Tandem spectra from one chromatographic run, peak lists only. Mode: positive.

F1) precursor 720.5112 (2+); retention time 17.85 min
495.2646 (5), 184.0732 (92), 86.0963 (6), 58.0653 (100)

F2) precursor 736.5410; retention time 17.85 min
184.0731 (18), 74.0963 (100)

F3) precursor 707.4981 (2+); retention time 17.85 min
664.4547 (10), 608.3927 (45), 607.3897 (8), 552.3317 (67), 551.3270 (25), 505.2252 (4), 496.2691 (100), 495.2652 (68), 440.2069 (38), 439.2031 (33), 384.1434 (10), 383.1391 (12), 299.0163 (4), 260.5743 (4), 206.8509 (4), 184.0733 (34), 57.0700 (4)

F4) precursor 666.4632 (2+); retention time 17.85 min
648.6464 (77), 610.3981 (13), 554.3365 (36), 553.3337 (20), 498.2741 (75), 497.2717 (70), 496.2686 (24), 442.2109 (31), 441.2089 (42), 440.2062 (22), 385.1459 (16), 384.4020 (59), 383.3989 (54), 382.3864 (61), 381.3831 (54), 367.3760 (13), 366.3714 (14), 365.3599 (14), 364.3563 (14), 117.1384 (22), 101.1153 (17), 100.1119 (100)

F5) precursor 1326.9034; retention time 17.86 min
664.4543 (7), 663.4519 (8), 608.3934 (24), 607.3901 (32), 552.3303 (37), 551.3276 (53), 496.2685 (52), 495.2652 (100), 440.2061 (18), 439.2023 (39), 384.1427 (4), 383.1392 (14)

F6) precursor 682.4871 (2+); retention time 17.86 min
665.4628 (8), 646.6314 (86), 645.6275 (9), 609.3964 (25), 608.3932 (5), 553.3337 (30), 552.3304 (15), 497.2719 (51), 496.2681 (37), 495.2644 (8), 441.2089 (18), 440.2059 (16), 439.2014 (5), 384.1434 (4), 382.3862 (100), 381.3832 (98), 365.3599 (23), 364.3562 (20), 117.1384 (18), 101.1152 (11), 100.1119 (77), 57.0699 (4)

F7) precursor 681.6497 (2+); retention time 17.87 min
664.4554 (6), 645.6285 (53), 608.3939 (28), 552.3318 (44), 551.3290 (9), 496.2690 (65), 495.2653 (28), 440.2054 (23), 439.2025 (13), 381.3833 (100), 364.3566 (25), 117.1382 (8), 100.1120 (47), 57.0700 (4)

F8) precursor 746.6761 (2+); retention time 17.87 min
665.5964 (4), 401.3518 (16), 384.3253 (27), 355.2997 (4), 184.0731 (100), 105.0698 (5), 86.0963 (7)

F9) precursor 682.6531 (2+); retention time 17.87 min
665.4578 (7), 646.6319 (92), 609.3978 (25), 553.3346 (33), 552.3311 (13), 497.2719 (47), 496.2689 (37), 495.2650 (7), 441.2089 (17), 440.2066 (18), 439.2006 (5), 382.3864 (100), 381.3834 (74), 365.3603 (24), 364.3570 (19), 117.1383 (10), 101.1153 (10), 100.1119 (62), 57.0700 (4)

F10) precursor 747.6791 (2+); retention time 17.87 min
666.5979 (5), 402.3555 (10), 401.3520 (7), 385.3286 (18), 384.3254 (15), 185.0767 (14), 184.0731 (100), 105.0697 (4), 86.0963 (7)

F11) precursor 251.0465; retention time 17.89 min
251.0466 (100), 159.8736 (19), 141.1449 (19), 91.9979 (27), 59.0493 (49)

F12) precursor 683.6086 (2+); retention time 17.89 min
647.6340 (51), 610.3970 (8), 554.3351 (13), 553.3348 (9), 498.2743 (14), 497.2697 (15), 401.3517 (32), 386.3405 (10), 384.3254 (100), 383.3899 (33), 382.3865 (51), 381.3848 (25), 366.3630 (7), 365.3600 (9), 355.2982 (9), 145.1013 (10), 131.0856 (18), 122.0961 (6), 117.0696 (16), 105.0698 (38), 101.1158 (11), 100.1120 (41)

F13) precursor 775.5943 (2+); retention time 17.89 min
184.0732 (100), 113.1071 (14), 112.0950 (4), 111.0915 (15), 96.0806 (5), 86.0963 (7)

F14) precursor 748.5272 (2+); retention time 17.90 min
402.3547 (7), 386.3315 (6), 385.3280 (13), 385.2730 (41), 364.2605 (13), 266.2841 (12), 186.0770 (6), 185.0768 (15), 184.0733 (100), 131.0855 (9), 121.1012 (6), 119.0852 (5), 117.0698 (7), 107.0855 (7), 105.0697 (10), 95.0854 (11), 93.0698 (15), 91.0542 (11), 86.0963 (15), 81.0698 (12), 79.0542 (11), 67.0543 (12)

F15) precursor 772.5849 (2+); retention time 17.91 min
184.0732 (100), 86.0963 (7)

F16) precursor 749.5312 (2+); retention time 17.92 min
184.0732 (100), 86.0964 (8)

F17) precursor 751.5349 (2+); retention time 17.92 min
496.2697 (7), 388.2829 (18), 266.2835 (6), 186.0777 (4), 185.0768 (11), 184.0732 (100), 93.0698 (5), 89.1072 (19), 88.0756 (7), 86.0962 (9), 72.0808 (19), 67.0541 (4)

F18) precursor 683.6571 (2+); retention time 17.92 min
647.6352 (69), 554.3378 (9), 498.2736 (12), 497.2722 (10), 441.2073 (5), 401.3521 (37), 386.3413 (12), 384.3254 (100), 383.3905 (45), 382.3863 (64), 381.3831 (33), 366.3639 (8), 365.3601 (17), 364.3566 (9), 355.2982 (13), 145.1010 (13), 131.0855 (23), 117.1386 (11), 117.0697 (13), 105.0696 (33), 101.1151 (14), 100.1120 (45)

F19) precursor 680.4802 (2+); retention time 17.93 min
663.4547 (8), 607.3901 (33), 551.3279 (50), 495.2653 (100), 439.2023 (36), 383.1394 (10), 57.0700 (5)

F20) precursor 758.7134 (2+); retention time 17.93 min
414.3723 (11), 412.3566 (4), 386.3410 (7), 384.3259 (7), 184.0732 (100), 105.0698 (8), 86.0964 (9)

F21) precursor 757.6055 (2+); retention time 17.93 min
184.0732 (100), 86.0963 (6)

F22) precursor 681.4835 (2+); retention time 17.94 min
645.6279 (48), 608.3945 (6), 552.3323 (11), 496.2688 (17), 495.2664 (8), 440.2051 (5), 439.2012 (4), 381.3832 (100), 364.3566 (24), 117.1384 (9), 100.1120 (42)

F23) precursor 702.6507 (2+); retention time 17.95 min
666.6031 (12), 402.3553 (46), 401.3521 (41), 385.3288 (100), 384.3256 (83), 375.3360 (6), 368.3026 (5), 358.3097 (30), 356.3034 (12), 355.2996 (13), 187.1477 (5), 145.1009 (9), 132.0889 (5), 131.0854 (28), 122.0962 (7), 117.0697 (19), 106.0730 (7), 105.0698 (43)

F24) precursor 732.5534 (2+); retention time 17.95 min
669.6237 (7), 405.3744 (9), 404.3701 (11), 403.3624 (12), 402.3557 (12), 401.3517 (19), 388.3474 (27), 387.3445 (50), 386.3374 (35), 385.3289 (28), 384.3256 (39), 355.2978 (6), 184.0732 (100), 131.0855 (8), 122.0962 (4), 117.0698 (7), 106.0731 (10), 105.0697 (34), 86.0963 (7)

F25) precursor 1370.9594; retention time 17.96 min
663.4520 (48), 607.3902 (67), 551.3279 (75), 495.2650 (100), 439.2026 (27)

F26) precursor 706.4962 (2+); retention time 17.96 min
663.4592 (8), 607.3903 (32), 551.3276 (52), 495.2651 (100), 439.2026 (38), 383.1390 (10), 184.0732 (29), 57.0700 (4)

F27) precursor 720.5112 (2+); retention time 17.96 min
495.2639 (5), 184.0733 (59), 86.0963 (5), 58.0653 (100)

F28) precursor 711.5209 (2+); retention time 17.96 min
666.4577 (24), 648.6503 (33), 610.3992 (64), 609.3902 (22), 570.5411 (23), 554.3356 (69), 553.3360 (58), 498.2755 (91), 497.2724 (100), 496.2684 (39), 442.2111 (21), 441.2092 (35), 440.2061 (24), 385.1452 (10), 384.4020 (14), 384.1418 (8), 383.3985 (17), 382.3857 (21), 381.3844 (21), 215.0555 (8), 184.0733 (43), 100.1121 (30)

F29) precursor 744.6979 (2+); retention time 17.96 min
667.6085 (10), 603.5255 (6), 414.3728 (6), 403.3670 (27), 401.3522 (40), 400.3593 (18), 399.3349 (6), 386.3411 (100), 386.2906 (5), 384.3255 (79), 355.3005 (11), 187.1479 (4), 184.0731 (41), 145.1006 (7), 131.0853 (16), 122.0963 (11), 117.0696 (11), 105.0698 (54), 95.0854 (6), 86.0964 (4), 60.0810 (14), 59.0605 (5)

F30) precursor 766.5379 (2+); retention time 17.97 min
625.5170 (6), 341.3045 (6), 184.0732 (100), 86.0963 (8)

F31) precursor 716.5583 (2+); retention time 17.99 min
667.6144 (4), 403.3674 (10), 401.3514 (14), 386.3411 (49), 384.3254 (31), 184.0732 (100), 131.0858 (6), 105.0698 (25), 86.0962 (8)

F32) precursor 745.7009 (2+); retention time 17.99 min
668.6125 (10), 604.5287 (20), 404.3705 (16), 403.3679 (19), 402.3568 (24), 401.3553 (33), 400.3574 (8), 387.3449 (54), 386.3410 (40), 385.3286 (37), 384.3257 (57), 355.2963 (7), 184.0732 (100), 131.0853 (11), 122.0963 (9), 117.0701 (12), 106.0734 (8), 105.0697 (48), 95.0854 (10), 86.0963 (7), 81.0696 (7), 60.0808 (16)

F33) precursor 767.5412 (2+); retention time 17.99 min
626.5171 (6), 185.0767 (13), 184.0732 (100), 124.9996 (4), 86.0962 (9)

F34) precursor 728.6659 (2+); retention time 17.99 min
665.5959 (10), 647.6317 (6), 417.3466 (4), 401.3525 (44), 386.3405 (30), 384.3253 (100), 382.3090 (6), 367.2973 (5), 355.2981 (13), 184.0728 (37), 145.1010 (8), 131.0854 (13), 122.0964 (5), 117.0697 (10), 105.0697 (34)

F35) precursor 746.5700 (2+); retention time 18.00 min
665.5969 (17), 401.3519 (56), 384.3255 (100), 367.2975 (6), 355.2992 (15), 184.0732 (64), 145.1009 (5), 131.0853 (13), 117.0697 (10), 105.0698 (19), 86.0963 (5)

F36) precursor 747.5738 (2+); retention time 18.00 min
666.6006 (29), 402.3555 (56), 401.3522 (50), 385.3288 (100), 384.3256 (81), 368.3024 (6), 356.3025 (11), 355.2981 (13), 187.1480 (4), 185.0763 (12), 184.0732 (86), 173.1317 (4), 145.1009 (5), 132.0886 (6), 131.0855 (18), 122.0964 (5), 117.0698 (16), 106.0733 (4), 105.0698 (24), 86.0965 (8)

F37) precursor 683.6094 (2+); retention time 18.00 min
647.6351 (97), 401.3526 (34), 386.3397 (10), 384.3257 (100), 383.3892 (68), 382.3864 (91), 381.3835 (39), 367.2978 (6), 366.3616 (14), 365.3602 (21), 364.3572 (9), 355.2984 (15), 173.1321 (5), 145.1013 (11), 131.0852 (17), 122.0961 (6), 117.1383 (12), 117.0697 (22), 105.0697 (39), 101.1152 (19), 100.1120 (65), 81.0697 (4)

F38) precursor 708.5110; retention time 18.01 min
663.4555 (10), 607.3906 (37), 551.3283 (52), 495.2652 (100), 439.2030 (31), 383.1414 (7)

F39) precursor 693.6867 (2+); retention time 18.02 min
696.4451 (4), 675.6743 (42), 482.9712 (4), 411.4304 (59), 409.4141 (18), 394.4043 (14), 392.3878 (7), 383.3979 (18), 381.3834 (65), 364.3572 (17), 185.0763 (14), 184.0732 (100), 117.1384 (19), 100.1120 (81), 86.0962 (7), 83.0851 (6), 59.0492 (5)

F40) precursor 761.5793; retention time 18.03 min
402.3547 (5), 401.3524 (5), 385.3290 (8), 384.3260 (8), 184.0732 (100), 86.0963 (7)

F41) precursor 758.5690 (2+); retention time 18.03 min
695.6485 (6), 431.3991 (15), 414.3723 (74), 412.3581 (5), 401.3525 (19), 386.3415 (12), 384.3255 (46), 355.2993 (5), 184.0732 (100), 131.0855 (8), 122.0961 (5), 117.0699 (6), 105.0698 (36), 86.0963 (5), 74.0963 (17)

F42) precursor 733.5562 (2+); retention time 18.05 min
592.5278 (32), 402.3558 (26), 401.3517 (19), 389.3495 (12), 388.3469 (30), 387.3428 (35), 386.3331 (26), 385.3286 (50), 384.3249 (36), 364.2826 (19), 272.3059 (15), 185.0768 (12), 184.0732 (100), 131.0852 (14), 121.1010 (11), 106.0732 (12), 105.0698 (46), 95.0853 (16), 91.0540 (11), 81.0697 (14), 69.0698 (13), 67.0542 (11)

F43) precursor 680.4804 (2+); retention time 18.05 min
663.4517 (6), 607.3907 (30), 551.3278 (43), 495.2654 (100), 439.2021 (35), 383.1392 (6), 381.3849 (5), 100.1118 (8)

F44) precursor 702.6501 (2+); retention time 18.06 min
666.5990 (12), 402.3552 (51), 401.3518 (37), 385.3287 (100), 384.3254 (92), 375.3374 (9), 368.3000 (6), 367.2982 (6), 358.3103 (28), 356.3022 (13), 355.2986 (15), 201.1637 (4), 184.0733 (9), 145.1010 (8), 132.0889 (5), 131.0854 (24), 122.0964 (7), 117.0697 (20), 106.0728 (6), 105.0697 (43), 95.0854 (5), 81.0698 (4)

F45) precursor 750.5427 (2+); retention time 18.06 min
390.2766 (18), 361.2733 (24), 292.3003 (10), 203.1797 (8), 185.0768 (14), 184.0732 (100), 133.1011 (8), 129.0545 (6), 121.1011 (6), 119.0854 (13), 117.0697 (5), 109.1010 (7), 107.0854 (6), 105.0696 (9), 95.0855 (14), 93.0698 (11), 91.0541 (11), 86.0962 (8), 81.0698 (14), 79.0542 (8), 69.0698 (8), 67.0542 (12)

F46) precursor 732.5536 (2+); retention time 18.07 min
669.6179 (11), 665.5933 (7), 405.3742 (12), 404.3708 (21), 403.3618 (21), 402.3549 (19), 401.3520 (41), 388.3472 (51), 387.3445 (78), 386.3375 (57), 385.3286 (44), 384.3253 (65), 355.2994 (11), 184.0732 (100), 145.1012 (7), 131.0854 (17), 122.0963 (6), 117.0698 (16), 106.0732 (15), 105.0698 (57), 95.0854 (6), 86.0962 (9)

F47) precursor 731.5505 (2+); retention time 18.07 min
668.6168 (16), 404.3708 (22), 403.3678 (21), 402.3546 (25), 401.3517 (20), 387.3444 (100), 386.3410 (90), 385.3285 (55), 384.3258 (55), 364.2837 (4), 356.3031 (5), 355.2981 (7), 184.0728 (10), 145.1008 (6), 131.0852 (15), 122.0963 (12), 117.0698 (14), 106.0729 (12), 105.0698 (73), 95.0854 (4), 81.0697 (4)

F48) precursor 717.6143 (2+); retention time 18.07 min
417.3446 (7), 402.3568 (6), 401.3522 (12), 387.3439 (16), 386.3403 (14), 385.3289 (10), 384.3254 (30), 382.3092 (6), 372.3255 (5), 185.0771 (14), 184.0732 (100), 131.0853 (7), 122.0965 (4), 105.0698 (31), 86.0962 (7)

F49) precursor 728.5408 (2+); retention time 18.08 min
401.3510 (40), 386.3418 (33), 384.3261 (100), 365.2838 (69), 364.2820 (59), 267.2866 (35), 266.2840 (39), 203.1788 (35), 184.0734 (68), 133.1013 (27), 132.0643 (27), 131.0855 (39), 121.1009 (28), 119.0855 (41), 107.0853 (28), 105.0697 (81), 95.0854 (53), 93.0697 (41), 91.0541 (45), 81.0697 (52), 79.0541 (32), 67.0543 (69)

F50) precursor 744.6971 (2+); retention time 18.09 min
667.6057 (8), 431.3979 (6), 414.3709 (16), 403.3680 (20), 401.3528 (30), 400.3587 (14), 399.3373 (4), 386.3414 (75), 384.3255 (72), 355.2998 (9), 185.0772 (4), 184.0733 (100), 145.1014 (5), 131.0854 (9), 122.0964 (6), 117.0697 (7), 105.0698 (46), 86.0963 (8), 60.0809 (11)

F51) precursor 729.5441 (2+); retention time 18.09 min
429.3822 (25), 412.3569 (46), 401.3535 (39), 386.3407 (20), 385.3290 (37), 384.3251 (82), 366.2890 (16), 364.2803 (30), 266.2835 (17), 184.0733 (100), 145.1011 (20), 131.0853 (32), 119.0855 (22), 117.0697 (34), 105.0698 (72), 95.0855 (23), 93.0700 (24), 91.0542 (26), 81.0698 (31), 79.0544 (21), 69.0699 (17), 67.0542 (25)

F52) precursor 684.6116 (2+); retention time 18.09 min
648.6346 (49), 402.3555 (30), 401.3505 (23), 387.3439 (14), 386.3424 (36), 385.3283 (100), 384.3933 (23), 384.3254 (80), 383.3902 (42), 382.3852 (40), 381.3824 (13), 366.3639 (11), 365.3607 (13), 356.3022 (9), 355.2989 (15), 145.1016 (16), 131.0854 (46), 117.0699 (34), 106.0732 (17), 105.0697 (63), 101.1154 (15), 100.1118 (29)

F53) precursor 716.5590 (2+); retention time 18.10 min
403.3671 (7), 401.3521 (8), 386.3411 (27), 384.3257 (18), 184.0733 (100), 105.0698 (14), 86.0962 (8)

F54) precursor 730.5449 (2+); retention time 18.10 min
667.6117 (8), 403.3676 (26), 401.3521 (28), 386.3412 (100), 384.3255 (56), 355.2990 (8), 131.0854 (8), 122.0965 (5), 117.0697 (7), 105.0698 (38)

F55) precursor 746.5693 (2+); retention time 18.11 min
665.5969 (16), 401.3521 (52), 384.3254 (100), 355.2986 (13), 184.0732 (48), 145.1010 (6), 131.0854 (15), 117.0697 (11), 105.0697 (16)

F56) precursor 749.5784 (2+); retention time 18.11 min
184.0733 (100), 86.0964 (8)

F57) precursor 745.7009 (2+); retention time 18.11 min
415.3760 (9), 414.3702 (4), 404.3717 (5), 403.3667 (6), 402.3572 (9), 401.3540 (17), 387.3442 (22), 386.3421 (16), 385.3295 (22), 384.3255 (28), 185.0765 (8), 184.0733 (100), 131.0856 (7), 117.0695 (5), 106.0729 (5), 105.0698 (27), 86.0963 (5), 60.0809 (7)

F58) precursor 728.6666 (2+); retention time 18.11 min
401.3518 (50), 386.3418 (33), 384.3257 (100), 365.2856 (43), 364.2826 (44), 267.2867 (34), 266.2830 (36), 203.1796 (29), 184.0732 (88), 133.1011 (26), 132.0647 (30), 131.0851 (31), 121.1009 (24), 119.0854 (39), 105.0697 (72), 95.0854 (49), 93.0699 (39), 91.0541 (51), 81.0698 (51), 79.0541 (33), 69.0699 (24), 67.0542 (54)

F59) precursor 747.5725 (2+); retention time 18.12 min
666.5991 (26), 402.3556 (55), 401.3522 (45), 385.3287 (100), 384.3255 (81), 368.3016 (5), 356.3027 (13), 355.2987 (11), 187.1479 (4), 185.0769 (9), 184.0732 (70), 145.1007 (8), 132.0888 (5), 131.0855 (22), 122.0962 (5), 117.0698 (14), 106.0730 (6), 105.0698 (25), 86.0963 (4)

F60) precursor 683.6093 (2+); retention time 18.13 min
647.6351 (93), 401.3521 (35), 386.3413 (16), 384.3255 (100), 383.3900 (62), 382.3866 (92), 381.3831 (40), 366.3624 (15), 365.3594 (20), 364.3564 (8), 359.0283 (12), 355.2998 (11), 145.1011 (9), 131.0855 (21), 122.0964 (6), 117.1382 (11), 117.0699 (18), 105.0698 (43), 101.1153 (21), 100.1120 (57), 91.0573 (6), 83.0855 (6)

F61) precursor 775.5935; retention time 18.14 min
184.0732 (100), 86.0964 (7)

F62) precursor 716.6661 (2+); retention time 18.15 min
416.3794 (4), 403.3678 (9), 401.3516 (11), 386.3406 (40), 384.3254 (25), 184.0732 (100), 105.0697 (22), 86.0962 (8)

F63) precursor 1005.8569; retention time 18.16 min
1005.8560 (100), 705.5896 (90)

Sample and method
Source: Homo sapiens
Acquired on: Thermo Q Exactive Orbitrap
Preparation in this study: Cells washed with saline, scraped into cold methanol with internal standards; polar lipids analysed on a C18 column (A549 also on C30), positive mode, Q Exactive Orbitrap, full scan 220-2500 m/z at 140,000 resolution.
Material: lung cancer cells
Method: reversed phase C30, positive mode
Time: 24 hours
Genotype: wild type
Strain: A549
Study: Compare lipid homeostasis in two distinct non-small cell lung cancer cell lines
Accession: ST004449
